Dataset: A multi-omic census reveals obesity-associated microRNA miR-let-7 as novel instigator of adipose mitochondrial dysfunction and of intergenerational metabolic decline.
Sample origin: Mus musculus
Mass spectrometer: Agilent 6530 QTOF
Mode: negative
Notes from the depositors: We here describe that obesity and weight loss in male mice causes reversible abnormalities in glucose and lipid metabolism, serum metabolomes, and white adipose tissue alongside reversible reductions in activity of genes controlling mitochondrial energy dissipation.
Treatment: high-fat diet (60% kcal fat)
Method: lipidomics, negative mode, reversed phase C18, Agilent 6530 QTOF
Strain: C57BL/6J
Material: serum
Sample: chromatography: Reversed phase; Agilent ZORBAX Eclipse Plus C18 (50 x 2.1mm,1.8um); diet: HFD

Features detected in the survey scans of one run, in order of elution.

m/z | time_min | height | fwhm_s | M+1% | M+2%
403.238 | 1.13 | 1.8e3 | 5 | - | -
225.006 | 1.13 | 1.8e3 | 8 | - | -
212.099 | 1.13 | 1.5e3 | 22 | - | -
447.209 | 1.13 | 1.4e3 | 13 | - | -
381.241 | 1.13 | 1.2e3 | 7 | - | -
113.988 | 1.14 | 2.3e3 | 57 | - | -
730.416 | 1.14 | 1.6e3 | 8 | 60 | -
397.227 | 1.14 | 1.2e3 | 6 | - | -
606.360 | 1.15 | 2.7e3 | 10 | - | -
559.287 | 1.15 | 2.6e3 | 9 | - | -
511.306 | 1.15 | 1.8e3 | 9 | - | -
294.182 | 1.15 | 1.7e3 | 7 | - | -
241.213 | 1.15 | 1.4e3 | 12 | - | -
232.974 | 1.15 | 3.4e3 | 34 | - | -
599.325 | 1.15 | 2.6e3 | 2 | - | -
375.190 | 1.15 | 1.7e3 | 5 | - | -
133.031 | 1.15 | 1.6e3 | 5 | - | -
1155.677 | 1.15 | 1.3e3 | 11 | 70 | -
305.210 | 1.16 | 3.4e3 | 18 | - | -
612.314 | 1.16 | 1.5e3 | 6 | - | -
345.241 | 1.16 | 1.5e3 | 8 | - | -
499.548 | 1.16 | 1.4e3 | 6 | - | -
218.932 | 1.17 | 3.1e3 | 41 | - | -
612.323 | 1.17 | 1.4e3 | 11 | - | -
714.360 | 1.17 | 1.4e3 | 6 | - | -
600.351 | 1.17 | 1.2e3 | 4 | - | -
224.171 | 1.18 | 2.9e3 | 5 | - | -
686.377 | 1.18 | 2.1e3 | 12 | - | -
675.418 | 1.18 | 1.6e3 | 5 | - | -
615.366 | 1.18 | 1.4e3 | 6 | - | -
631.380 | 1.19 | 2.4e3 | 6 | - | -
532.301 | 1.19 | 2.2e3 | 10 | - | -
435.252 | 1.19 | 1.7e3 | 12 | - | -
1208.669 | 1.19 | 1.4e3 | 6 | 46 | -
630.364 | 1.19 | 3.6e3 | 9 | - | -
540.327 | 1.19 | 3.2e3 | 8 | 43 | -
1213.685 | 1.19 | 2.5e3 | 7 | 65 | 32
352.212 | 1.19 | 1.7e3 | 30 | - | -
652.331 | 1.19 | 1.4e3 | 7 | - | -
1289.670 | 1.19 | 1.2e3 | 7 | 56 | -
441.264 | 1.20 | 1.7e3 | 9 | - | -
473.256 | 1.20 | 1.5e3 | 5 | - | -
584.350 | 1.21 | 3.6e3 | 8 | 41 | -
558.340 | 1.21 | 2.5e3 | 7 | - | -
1207.667 | 1.21 | 2.2e3 | 6 | - | -
515.268 | 1.21 | 1.9e3 | 6 | 37 | -
467.284 | 1.21 | 1.5e3 | 6 | - | -
1627.012 | 1.21 | 1.5e3 | 5 | 96 | -
592.308 | 1.21 | 1.4e3 | 7 | - | -
335.217 | 1.21 | 1.4e3 | 6 | - | -
687.387 | 1.21 | 1.3e3 | 12 | - | -
753.190 | 1.21 | 1.2e3 | 14 | - | -
795.340 | 1.21 | 1.2e3 | 10 | - | -
614.364 | 1.22 | 3.2e3 | 8 | - | -
719.359 | 1.22 | 2.1e3 | 9 | - | -
253.140 | 1.22 | 1.5e3 | 10 | - | -
1571.022 | 1.22 | 1.4e3 | 5 | 99 | -
761.447 | 1.22 | 1.3e3 | 11 | - | -
240.975 | 1.23 | 1.9e3 | 19 | - | -
1157.694 | 1.23 | 1.5e3 | 11 | 72 | -
1100.694 | 1.23 | 1.4e3 | 10 | - | -
401.135 | 1.23 | 1.3e3 | 3 | - | -
203.026 | 1.23 | 1.2e3 | 5 | - | -
1594.018 | 1.24 | 3.5e3 | 6 | 51 | 20
531.330 | 1.24 | 2.2e3 | 5 | - | -
221.018 | 1.24 | 2.1e3 | 3 | - | -
431.228 | 1.24 | 1.9e3 | 9 | - | -
503.294 | 1.24 | 1.3e3 | 7 | - | -
375.181 | 1.24 | 1.5e3 | 6 | - | -
269.128 | 1.24 | 1.4e3 | 7 | - | -
314.979 | 1.24 | 1.3e3 | 30 | - | -
217.166 | 1.24 | 1.1e3 | 2 | - | -
292.028 | 1.25 | 3.6e3 | 20 | - | -
794.343 | 1.25 | 2.0e3 | 6 | - | -
241.216 | 1.25 | 1.3e3 | 27 | - | -
390.277 | 1.25 | 1.2e3 | 6 | - | -
415.230 | 1.26 | 2.4e3 | 5 | 37 | -
800.361 | 1.26 | 1.9e3 | 12 | - | -
947.610 | 1.26 | 1.8e3 | 4 | 51 | -
415.299 | 1.26 | 1.8e3 | 12 | - | -
197.052 | 1.26 | 1.8e3 | 4 | - | -
717.419 | 1.26 | 1.6e3 | 12 | - | -
294.179 | 1.26 | 1.4e3 | 10 | - | -
876.341 | 1.26 | 1.3e3 | 11 | - | -
301.002 | 1.27 | 2.7e3 | 35 | - | -
269.088 | 1.27 | 2.1e3 | 9 | - | -
300.008 | 1.27 | 1.6e3 | 48 | - | -
669.346 | 1.27 | 1.5e3 | 6 | - | -
512.322 | 1.27 | 1.2e3 | 11 | - | -
250.010 | 1.27 | 1.2e3 | 7 | - | -
155.001 | 1.28 | 2.4e3 | 15 | - | -
247.167 | 1.28 | 1.7e3 | 3 | - | -
377.228 | 1.28 | 1.7e3 | 7 | - | -
513.321 | 1.29 | 3.6e3 | 9 | - | -
113.070 | 1.29 | 2.8e3 | 12 | - | -
616.283 | 1.29 | 1.2e3 | 4 | - | -
305.207 | 1.29 | 3.5e3 | 4 | 21 | -
235.168 | 1.29 | 2.6e3 | 6 | - | -
397.236 | 1.29 | 1.6e3 | 10 | - | -
197.048 | 1.30 | 2.5e3 | 39 | - | -
302.999 | 1.30 | 1.6e3 | 27 | - | -
401.136 | 1.30 | 1.6e3 | 2 | - | -
365.264 | 1.30 | 1.5e3 | 5 | - | -
413.270 | 1.30 | 1.4e3 | 4 | - | -
217.161 | 1.30 | 1.4e3 | 4 | - | -
654.324 | 1.30 | 1.1e3 | 6 | - | -
224.023 | 1.31 | 2.4e3 | 26 | - | -
225.004 | 1.31 | 2.1e3 | 20 | - | -
195.080 | 1.31 | 1.6e3 | 6 | - | -
247.169 | 1.31 | 1.4e3 | 10 | - | -
179.012 | 1.33 | 1.2e3 | 19 | - | -
239.060 | 1.34 | 2.2e3 | 3 | - | -
664.371 | 1.34 | 1.8e3 | 9 | - | -
558.330 | 1.34 | 1.7e3 | 4 | - | -
209.003 | 1.34 | 1.5e3 | 33 | - | -
240.973 | 1.34 | 1.4e3 | 13 | - | -
565.182 | 1.34 | 1.4e3 | 7 | - | -
640.373 | 1.34 | 1.3e3 | 6 | - | -
506.322 | 1.34 | 3.4e3 | 9 | 31 | -
598.368 | 1.34 | 2.3e3 | 8 | - | -
269.089 | 1.34 | 2.2e3 | 9 | - | -
526.296 | 1.34 | 1.8e3 | 11 | - | -
337.230 | 1.34 | 1.7e3 | 19 | - | -
634.332 | 1.34 | 1.3e3 | 5 | - | -
211.169 | 1.35 | 3.6e3 | 7 | 24 | -
820.355 | 1.35 | 2.2e3 | 9 | 40 | -
341.112 | 1.35 | 1.9e3 | 10 | - | -
363.177 | 1.35 | 1.7e3 | 5 | - | -
745.373 | 1.35 | 1.6e3 | 8 | - | -
566.345 | 1.35 | 1.1e3 | 5 | - | -
902.350 | 1.36 | 1.5e3 | 6 | 54 | -
1183.708 | 1.36 | 1.3e3 | 6 | 87 | -
422.135 | 1.36 | 1.2e3 | 11 | - | -
739.357 | 1.37 | 2.1e3 | 8 | - | -
826.372 | 1.37 | 2.1e3 | 9 | 52 | -
908.373 | 1.37 | 1.2e3 | 9 | - | -
367.229 | 1.38 | 3.2e3 | 8 | 27 | -
299.257 | 1.38 | 2.6e3 | 10 | 23 | -
335.032 | 1.38 | 1.5e3 | 18 | - | -
239.060 | 1.39 | 1.4e3 | 3 | - | -
902.358 | 1.39 | 1.3e3 | 10 | 65 | -
480.299 | 1.39 | 1.3e3 | 5 | - | -
673.394 | 1.40 | 1.9e3 | 10 | 49 | -
171.096 | 1.40 | 1.6e3 | 5 | - | -
203.028 | 1.40 | 1.2e3 | 13 | - | -
469.295 | 1.41 | 3.6e3 | 11 | 32 | -
221.018 | 1.42 | 2.1e3 | 10 | - | -
630.373 | 1.43 | 2.0e3 | 16 | - | -
560.298 | 1.43 | 2.0e3 | 7 | - | -
468.299 | 1.44 | 1.3e3 | 13 | - | -
347.256 | 1.44 | 1.2e3 | 6 | - | -
292.027 | 1.46 | 2.1e3 | 8 | - | -
415.306 | 1.46 | 1.7e3 | 22 | - | -
219.002 | 1.46 | 1.6e3 | 14 | - | -
422.140 | 1.46 | 1.4e3 | 3 | - | -
425.269 | 1.48 | 2.1e3 | 13 | - | -
454.263 | 1.48 | 2.7e3 | 5 | - | -
374.992 | 1.48 | 2.4e3 | 28 | - | -
536.262 | 1.48 | 2.3e3 | 7 | - | -
538.344 | 1.48 | 1.3e3 | 5 | - | -
983.010 | 1.49 | 1.7e3 | 29 | - | -
1647.991 | 1.49 | 1.7e3 | 11 | - | -
629.365 | 1.50 | 2.4e3 | 25 | - | -
302.998 | 1.50 | 1.4e3 | 7 | - | -
650.366 | 1.51 | 1.6e3 | 10 | - | -
556.331 | 1.52 | 2.6e3 | 8 | - | -
155.004 | 1.53 | 2.1e3 | 10 | - | -
422.141 | 1.53 | 1.5e3 | 9 | - | -
538.350 | 1.53 | 1.1e3 | 3 | - | -
586.346 | 1.55 | 1.3e3 | 18 | - | -
512.358 | 1.55 | 1.2e3 | 8 | - | -
217.120 | 1.56 | 2.3e3 | 11 | - | -
387.268 | 1.56 | 1.3e3 | 7 | - | -
197.962 | 1.57 | 2.0e3 | 20 | - | -
387.273 | 1.57 | 1.4e3 | 9 | - | -
311.166 | 1.57 | 1.1e3 | 5 | - | -
401.134 | 1.58 | 1.8e3 | 23 | - | -
337.220 | 1.58 | 1.4e3 | 4 | - | -
436.281 | 1.59 | 2.7e3 | 6 | 42 | -
397.226 | 1.60 | 1.4e3 | 21 | - | -
269.091 | 1.60 | 1.2e3 | 2 | - | -
233.026 | 1.61 | 2.3e3 | 36 | - | -
474.280 | 1.61 | 1.9e3 | 4 | - | -
158.937 | 1.61 | 1.5e3 | 25 | - | -
441.252 | 1.61 | 1.1e3 | 3 | - | -
456.994 | 1.62 | 1.8e3 | 36 | - | -
146.969 | 1.62 | 1.2e3 | 8 | - | -
309.174 | 1.63 | 2.8e3 | 23 | - | -
566.380 | 1.63 | 2.1e3 | 7 | 42 | -
423.151 | 1.63 | 1.7e3 | 9 | - | -
538.996 | 1.63 | 1.6e3 | 35 | - | -
283.262 | 1.63 | 2.2e3 | 75 | 23 | -
331.188 | 1.64 | 2.7e3 | 7 | 22 | -
541.313 | 1.64 | 2.2e3 | 4 | 44 | -
376.097 | 1.64 | 1.5e3 | 4 | - | -
250.188 | 1.65 | 2.8e3 | 7 | - | -
376.100 | 1.65 | 2.0e3 | 23 | - | -
353.202 | 1.65 | 1.9e3 | 13 | - | -
382.292 | 1.65 | 1.5e3 | 6 | - | -
283.166 | 1.65 | 1.3e3 | 6 | - | -
389.191 | 1.66 | 1.9e3 | 9 | 30 | -
337.221 | 1.66 | 1.3e3 | 8 | - | -
379.243 | 1.66 | 1.1e3 | 7 | - | -
585.345 | 1.67 | 2.5e3 | 16 | - | -
627.017 | 1.67 | 2.1e3 | 25 | 24 | -
195.081 | 1.67 | 1.5e3 | 7 | - | -
297.242 | 1.68 | 3.1e3 | 8 | 17 | -
213.184 | 1.68 | 2.1e3 | 6 | - | -
308.191 | 1.68 | 1.4e3 | 9 | - | -
397.223 | 1.68 | 1.3e3 | 10 | - | -
430.155 | 1.68 | 1.3e3 | 26 | - | -
541.317 | 1.69 | 2.1e3 | 16 | - | -
301.007 | 1.69 | 1.3e3 | 2 | - | -
358.998 | 1.69 | 1.3e3 | 26 | - | -
430.159 | 1.69 | 1.2e3 | 4 | - | -
403.121 | 1.69 | 1.1e3 | 12 | - | -
620.999 | 1.70 | 1.6e3 | 24 | - | -
389.287 | 1.71 | 2.1e3 | 65 | - | -
423.144 | 1.71 | 1.7e3 | 10 | - | -
551.030 | 1.71 | 1.6e3 | 24 | - | -
421.156 | 1.73 | 3.4e3 | 24 | - | -
219.005 | 1.73 | 1.6e3 | 11 | - | -
138.020 | 1.73 | 1.6e3 | 21 | - | -
241.217 | 1.73 | 1.3e3 | 12 | - | -
568.352 | 1.73 | 1.2e3 | 4 | - | -
283.034 | 1.73 | 1.5e3 | 11 | - | -
174.001 | 1.74 | 2.9e3 | 24 | - | -
159.976 | 1.74 | 2.0e3 | 18 | - | -
146.972 | 1.74 | 1.3e3 | 9 | - | -
703.002 | 1.74 | 1.2e3 | 24 | - | -
61.988 | 1.76 | 3.4e3 | 26 | - | -
423.271 | 1.76 | 1.7e3 | 8 | - | -
305.214 | 1.77 | 1.5e3 | 26 | - | -
500.173 | 1.77 | 1.2e3 | 14 | - | -
341.109 | 1.77 | 2.4e3 | 26 | 26 | -
462.298 | 1.77 | 1.4e3 | 9 | - | -
687.409 | 1.77 | 1.2e3 | 11 | 70 | -
113.070 | 1.78 | 3.0e3 | 12 | - | -
101.004 | 1.79 | 1.7e3 | 3 | - | -
255.011 | 1.79 | 1.3e3 | 13 | - | -
629.191 | 1.80 | 1.3e3 | 7 | - | -
241.214 | 1.82 | 1.4e3 | 11 | - | -
300.005 | 1.82 | 1.7e3 | 6 | - | -
155.002 | 1.83 | 2.1e3 | 28 | - | -
910.389 | 1.83 | 1.6e3 | 14 | - | -
497.293 | 1.83 | 1.2e3 | 14 | - | -
375.178 | 1.84 | 1.5e3 | 14 | - | -
910.397 | 1.84 | 1.5e3 | 5 | - | -
829.389 | 1.84 | 1.4e3 | 15 | - | -
559.334 | 1.84 | 1.3e3 | 3 | - | -
612.385 | 1.85 | 2.3e3 | 8 | 47 | -
212.098 | 1.85 | 1.3e3 | 6 | - | -
1352.752 | 1.85 | 1.2e3 | 8 | 42 | -
186.037 | 1.85 | 1.1e3 | 3 | - | -
463.285 | 1.86 | 2.5e3 | 8 | - | -
1263.729 | 1.86 | 1.7e3 | 7 | 77 | -
352.211 | 1.86 | 1.2e3 | 26 | - | -
561.336 | 1.86 | 1.2e3 | 6 | - | -
475.210 | 1.87 | 2.7e3 | 23 | 31 | -
568.358 | 1.87 | 2.2e3 | 10 | - | -
283.031 | 1.87 | 1.9e3 | 9 | - | -
389.278 | 1.87 | 1.9e3 | 5 | - | -
358.294 | 1.87 | 3.5e3 | 6 | 25 | -
1269.746 | 1.87 | 2.8e3 | 7 | 79 | 30
642.395 | 1.87 | 2.8e3 | 8 | - | -
556.328 | 1.87 | 2.1e3 | 14 | - | -
1629.104 | 1.87 | 2.0e3 | 5 | 113 | 50
823.370 | 1.87 | 1.5e3 | 11 | - | -
640.342 | 1.87 | 1.5e3 | 12 | - | -
1351.748 | 1.87 | 1.4e3 | 9 | - | -
559.342 | 1.87 | 1.4e3 | 11 | - | -
680.357 | 1.87 | 1.3e3 | 8 | - | -
620.330 | 1.87 | 1.3e3 | 9 | 39 | -
904.373 | 1.88 | 2.1e3 | 14 | 58 | -
253.030 | 1.88 | 1.8e3 | 30 | - | -
560.331 | 1.88 | 1.7e3 | 10 | - | -
586.371 | 1.89 | 1.6e3 | 8 | - | -
203.028 | 1.89 | 1.4e3 | 11 | - | -
303.000 | 1.89 | 1.2e3 | 16 | - | -
844.356 | 1.89 | 1.1e3 | 14 | - | -
822.370 | 1.90 | 3.1e3 | 13 | - | -
301.002 | 1.90 | 2.4e3 | 14 | - | -
181.008 | 1.90 | 2.1e3 | 11 | - | -
643.389 | 1.90 | 1.8e3 | 12 | - | -
269.088 | 1.90 | 1.7e3 | 11 | - | -
337.232 | 1.90 | 1.6e3 | 16 | - | -
221.023 | 1.91 | 2.6e3 | 5 | - | -
171.130 | 1.91 | 1.5e3 | 4 | - | -
292.028 | 1.92 | 2.3e3 | 22 | - | -
225.003 | 1.92 | 3.0e3 | 26 | - | -
461.292 | 1.92 | 2.6e3 | 6 | 39 | -
511.362 | 1.92 | 2.3e3 | 7 | - | -
419.252 | 1.92 | 1.5e3 | 13 | - | -
437.289 | 1.93 | 3.5e3 | 7 | 36 | -
195.083 | 1.93 | 1.6e3 | 25 | - | -
762.353 | 1.93 | 1.3e3 | 12 | - | -
282.250 | 1.93 | 1.3e3 | 55 | - | -
334.207 | 1.93 | 1.2e3 | 7 | - | -
101.001 | 1.94 | 1.9e3 | 8 | - | -
172.031 | 1.94 | 1.3e3 | 11 | - | -
828.387 | 1.95 | 3.0e3 | 14 | - | -
221.020 | 1.95 | 2.5e3 | 6 | - | -
720.411 | 1.95 | 1.3e3 | 7 | 58 | -
400.145 | 1.96 | 3.1e3 | 114 | - | -
340.124 | 1.96 | 2.1e3 | 25 | - | -
300.007 | 1.96 | 1.6e3 | 36 | - | -
335.033 | 1.96 | 1.5e3 | 35 | - | -
283.034 | 1.96 | 1.5e3 | 15 | - | -
321.002 | 1.96 | 1.2e3 | 34 | - | -
580.364 | 1.96 | 1.2e3 | 4 | - | -
401.133 | 1.97 | 2.0e3 | 56 | - | -
482.150 | 1.97 | 1.3e3 | 33 | - | -
299.200 | 1.98 | 2.6e3 | 8 | - | -
644.314 | 1.98 | 1.3e3 | 8 | - | -
381.211 | 1.98 | 1.3e3 | 7 | - | -
101.003 | 1.99 | 1.9e3 | 5 | - | -
726.327 | 1.99 | 1.2e3 | 4 | - | -
341.110 | 2.00 | 3.1e3 | 59 | - | -
313.234 | 2.00 | 1.2e3 | 4 | - | -
113.070 | 2.01 | 2.6e3 | 10 | - | -
276.991 | 2.01 | 2.5e3 | 96 | - | -
301.006 | 2.01 | 1.4e3 | 2 | - | -
239.200 | 2.02 | 2.3e3 | 14 | - | -
500.173 | 2.02 | 1.3e3 | 22 | - | -
138.020 | 2.03 | 1.6e3 | 13 | - | -
335.031 | 2.04 | 1.6e3 | 6 | - | -
358.996 | 2.04 | 1.3e3 | 25 | - | -
154.999 | 2.05 | 1.7e3 | 7 | - | -
209.004 | 2.05 | 1.4e3 | 31 | - | -
269.088 | 2.05 | 1.4e3 | 9 | - | -
373.010 | 2.06 | 1.5e3 | 33 | - | -
374.992 | 2.06 | 2.8e3 | 72 | - | -
421.256 | 2.06 | 1.4e3 | 7 | - | -
215.036 | 2.06 | 1.1e3 | 4 | - | -
256.235 | 2.07 | 1.8e3 | 77 | - | -
292.022 | 2.07 | 1.3e3 | 5 | - | -
202.031 | 2.07 | 1.2e3 | 10 | - | -
195.080 | 2.08 | 1.4e3 | 8 | - | -
224.022 | 2.09 | 1.8e3 | 3 | - | -
599.360 | 2.10 | 1.3e3 | 13 | 48 | -
253.135 | 2.10 | 1.2e3 | 21 | - | -
543.296 | 2.11 | 1.2e3 | 6 | - | -
473.210 | 2.11 | 2.8e3 | 8 | 26 | -
555.213 | 2.11 | 1.7e3 | 9 | - | -
339.211 | 2.11 | 1.1e3 | 6 | - | -
325.181 | 2.12 | 1.2e3 | 7 | - | -
132.867 | 2.13 | 1.6e3 | 37 | - | -
363.173 | 2.13 | 1.6e3 | 7 | - | -
483.139 | 2.13 | 1.2e3 | 25 | - | -
335.035 | 2.14 | 1.4e3 | 8 | - | -
312.177 | 2.14 | 1.4e3 | 9 | - | -
631.200 | 2.14 | 1.2e3 | 6 | - | -
223.140 | 2.14 | 1.2e3 | 10 | - | -
467.194 | 2.15 | 1.5e3 | 8 | - | -
463.289 | 2.15 | 1.4e3 | 8 | 41 | -
549.194 | 2.15 | 1.1e3 | 8 | - | -
385.189 | 2.16 | 1.6e3 | 8 | - | -
219.005 | 2.16 | 1.4e3 | 6 | - | -
101.000 | 2.16 | 2.0e3 | 10 | - | -
384.310 | 2.17 | 2.9e3 | 8 | 30 | -
221.015 | 2.17 | 2.0e3 | 29 | - | -
215.032 | 2.17 | 1.1e3 | 9 | - | -
389.287 | 2.18 | 3.2e3 | 39 | - | -
134.864 | 2.18 | 1.8e3 | 44 | - | -
703.000 | 2.19 | 1.4e3 | 12 | - | -
397.225 | 2.21 | 1.6e3 | 13 | - | -
441.249 | 2.21 | 1.2e3 | 16 | - | -
709.018 | 2.21 | 1.3e3 | 27 | - | -
174.001 | 2.22 | 3.3e3 | 51 | - | -
233.027 | 2.22 | 1.8e3 | 34 | - | -
146.972 | 2.22 | 1.4e3 | 16 | - | -
305.211 | 2.23 | 1.7e3 | 7 | - | -
703.004 | 2.23 | 1.3e3 | 12 | - | -
202.028 | 2.23 | 1.2e3 | 13 | - | -
337.225 | 2.24 | 1.6e3 | 9 | - | -
219.003 | 2.24 | 1.4e3 | 11 | - | -
197.048 | 2.25 | 1.5e3 | 3 | - | -
138.021 | 2.26 | 1.3e3 | 5 | - | -
299.258 | 2.26 | 1.8e3 | 9 | - | -
397.222 | 2.26 | 1.7e3 | 6 | - | -
335.031 | 2.26 | 1.5e3 | 11 | - | -
203.030 | 2.26 | 1.1e3 | 9 | - | -
197.962 | 2.29 | 2.4e3 | 43 | - | -
523.227 | 2.30 | 2.4e3 | 7 | 29 | -
435.203 | 2.30 | 1.5e3 | 9 | - | -
234.975 | 2.30 | 1.3e3 | 14 | - | -
605.229 | 2.30 | 1.2e3 | 8 | - | -
511.361 | 2.30 | 1.2e3 | 10 | - | -
664.390 | 2.30 | 1.1e3 | 4 | - | -
197.047 | 2.31 | 1.6e3 | 4 | - | -
442.229 | 2.31 | 1.4e3 | 12 | 36 | -
620.999 | 2.32 | 1.4e3 | 41 | - | -
517.208 | 2.32 | 1.2e3 | 7 | - | -
362.191 | 2.33 | 1.6e3 | 6 | - | -
413.193 | 2.33 | 1.6e3 | 11 | - | -
138.018 | 2.33 | 1.5e3 | 23 | - | -
113.070 | 2.34 | 2.8e3 | 33 | - | -
375.187 | 2.35 | 1.2e3 | 7 | - | -
568.393 | 2.35 | 1.3e3 | 11 | - | -
269.239 | 2.35 | 1.2e3 | 4 | - | -
